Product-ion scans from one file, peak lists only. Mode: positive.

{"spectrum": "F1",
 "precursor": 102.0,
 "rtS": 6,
 "MZ": [61.0, 81.5, 70.0, 90.5, 98.0],
 "rel": [100, 57, 25, 12, 4]}

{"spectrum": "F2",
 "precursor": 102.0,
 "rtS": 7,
 "MZ": [61.0, 81.5, 70.0, 90.5, 102.1, 98.0, 102.0],
 "rel": [100, 71, 26, 16, 12, 7, 7]}

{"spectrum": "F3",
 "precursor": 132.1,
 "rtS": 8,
 "MZ": [86.1, 132.1, 132.0, 132.1, 88.0],
 "rel": [100, 70, 31, 7, 5]}

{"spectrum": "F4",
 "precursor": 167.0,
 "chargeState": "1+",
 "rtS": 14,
 "MZ": [126.0, 85.0, 167.0],
 "rel": [100, 35, 17]}

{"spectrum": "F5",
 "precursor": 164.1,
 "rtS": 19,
 "MZ": [164.1, 118.1, 72.1, 130.1, 74.0, 128.1, 73.1, 117.1, 75.0, 146.1],
 "rel": [100, 93, 80, 61, 52, 24, 20, 20, 13, 6]}

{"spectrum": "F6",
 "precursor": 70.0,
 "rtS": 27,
 "MZ": [70.0, 70.1, 58.5, 68.3, 64.4, 59.1, 68.4, 55.4, 61.0, 61.0],
 "rel": [100, 12, 2, 1, 1, 1, 1, 1, 1, 1]}

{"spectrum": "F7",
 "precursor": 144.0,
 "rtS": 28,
 "MZ": [144.0, 85.0, 98.0, 126.0, 116.1, 123.5],
 "rel": [100, 65, 20, 16, 5, 4]}

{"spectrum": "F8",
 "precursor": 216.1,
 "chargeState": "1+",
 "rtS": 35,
 "MZ": [170.0, 153.0, 216.1, 198.0, 188.1, 199.0, 85.0, 171.0],
 "rel": [100, 87, 87, 43, 32, 31, 30, 14]}

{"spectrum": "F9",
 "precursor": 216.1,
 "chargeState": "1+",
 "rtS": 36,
 "MZ": [216.1, 170.0, 153.0, 85.0, 188.1, 198.0, 171.0, 215.9, 189.3, 189.3],
 "rel": [100, 11, 11, 4, 4, 2, 2, 2, 1, 1]}

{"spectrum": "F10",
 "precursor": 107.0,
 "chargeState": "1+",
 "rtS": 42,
 "MZ": [86.5, 66.0, 95.5, 86.0, 80.5, 95.0, 75.0, 86.1, 94.5, 77.5],
 "rel": [100, 35, 21, 15, 14, 13, 11, 7, 6, 6]}

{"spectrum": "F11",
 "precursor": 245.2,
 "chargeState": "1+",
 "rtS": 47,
 "MZ": [132.1, 114.1, 86.1, 169.5, 245.1, 201.4, 80.5],
 "rel": [100, 40, 11, 8, 6, 6, 4]}

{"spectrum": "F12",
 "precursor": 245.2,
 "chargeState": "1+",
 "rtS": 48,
 "MZ": [132.1, 114.1, 245.1, 86.1, 169.5, 201.4, 80.5, 193.7, 86.1],
 "rel": [100, 50, 30, 18, 17, 10, 10, 7, 5]}

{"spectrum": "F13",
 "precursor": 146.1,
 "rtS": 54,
 "MZ": [146.1, 100.1, 125.5, 116.1, 128.1, 82.1, 80.5, 134.5],
 "rel": [100, 58, 25, 22, 14, 8, 5, 4]}

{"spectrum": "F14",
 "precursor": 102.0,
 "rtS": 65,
 "MZ": [61.0, 81.5, 70.0, 90.5, 98.0],
 "rel": [100, 57, 24, 12, 5]}

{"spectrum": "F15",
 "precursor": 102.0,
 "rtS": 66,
 "MZ": [81.5, 61.0, 102.1, 70.0, 90.5, 98.0, 102.0],
 "rel": [100, 80, 23, 23, 21, 7, 7]}

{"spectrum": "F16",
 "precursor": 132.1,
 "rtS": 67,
 "MZ": [132.1, 86.1, 132.0],
 "rel": [100, 87, 13]}

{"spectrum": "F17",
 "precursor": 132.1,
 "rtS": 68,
 "MZ": [132.1, 86.1, 132.0],
 "rel": [100, 30, 12]}

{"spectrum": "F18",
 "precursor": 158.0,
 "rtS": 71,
 "MZ": [158.0, 117.0, 107.0, 79.0, 158.1, 158.2, 80.5],
 "rel": [100, 80, 40, 12, 12, 11, 4]}

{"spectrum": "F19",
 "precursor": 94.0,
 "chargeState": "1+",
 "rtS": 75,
 "MZ": [73.5, 82.5, 67.0, 62.0, 53.0],
 "rel": [100, 35, 27, 13, 6]}

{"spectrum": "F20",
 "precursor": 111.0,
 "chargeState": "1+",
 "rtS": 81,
 "MZ": [90.5, 111.1, 99.5, 111.0, 80.5, 86.1, 84.0, 79.0, 97.5, 99.2],
 "rel": [100, 37, 35, 23, 13, 6, 6, 5, 4, 4]}

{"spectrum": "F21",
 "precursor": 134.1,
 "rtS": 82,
 "MZ": [116.1, 134.1, 104.1, 86.1, 86.1, 80.5],
 "rel": [100, 26, 13, 6, 5, 4]}

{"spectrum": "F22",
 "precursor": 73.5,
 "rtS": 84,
 "MZ": [73.5, 67.0, 62.0, 71.0, 53.0, 64.5, 59.6, 70.2, 58.8, 62.8],
 "rel": [100, 33, 22, 5, 5, 4, 3, 3, 3, 3]}

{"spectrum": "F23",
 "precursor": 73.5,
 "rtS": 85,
 "MZ": [73.5, 67.0, 64.4, 55.6, 51.4, 61.4, 70.9, 58.3],
 "rel": [100, 9, 4, 4, 4, 4, 3, 3]}

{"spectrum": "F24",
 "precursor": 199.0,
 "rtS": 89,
 "MZ": [158.0, 169.5, 80.5, 193.7, 193.6, 71.0, 86.1, 96.9],
 "rel": [100, 18, 11, 5, 4, 4, 4, 4]}

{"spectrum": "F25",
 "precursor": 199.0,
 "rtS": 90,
 "MZ": [158.0, 189.3, 169.5, 80.5, 193.7],
 "rel": [100, 19, 15, 11, 6]}

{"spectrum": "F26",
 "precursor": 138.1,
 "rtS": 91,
 "MZ": [117.5, 97.0, 126.6, 106.0, 80.5],
 "rel": [100, 40, 23, 14, 5]}

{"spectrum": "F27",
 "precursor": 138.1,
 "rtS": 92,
 "MZ": [97.0, 106.0, 138.1, 117.5, 80.5, 76.5, 115.0, 86.1],
 "rel": [100, 40, 17, 11, 9, 7, 5, 4]}

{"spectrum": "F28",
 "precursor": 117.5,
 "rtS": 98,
 "MZ": [97.0, 106.0, 117.5, 115.0],
 "rel": [100, 42, 12, 6]}

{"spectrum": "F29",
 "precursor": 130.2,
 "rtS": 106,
 "MZ": [109.6, 89.5, 130.2, 110.0, 130.0, 74.0, 118.6, 80.5, 110.0, 89.0],
 "rel": [100, 73, 51, 44, 43, 32, 31, 21, 19, 18]}

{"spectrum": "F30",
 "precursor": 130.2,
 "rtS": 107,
 "MZ": [130.2, 130.0, 130.1, 130.1, 130.0, 74.0, 109.6, 130.1, 80.5, 118.6],
 "rel": [100, 41, 14, 11, 8, 7, 7, 6, 5, 5]}

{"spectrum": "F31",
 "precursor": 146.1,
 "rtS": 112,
 "MZ": [146.1, 100.1, 125.5, 116.1, 82.1, 128.1, 134.5, 80.5, 125.1, 86.1],
 "rel": [100, 47, 30, 22, 8, 6, 6, 5, 3, 2]}

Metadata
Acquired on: LTQ Orbitrap Discovery (Thermo Scientific)
Sample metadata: material: standard: Leucine; run type: standard
Title: MetaboLights MTBLS20 - GNPS Annotation of the human adult urinary metabolome and metabolite identification using ultra high performance liquid chromatography coupled to a LTQ-Orbitrap mass spectrometer
Accession: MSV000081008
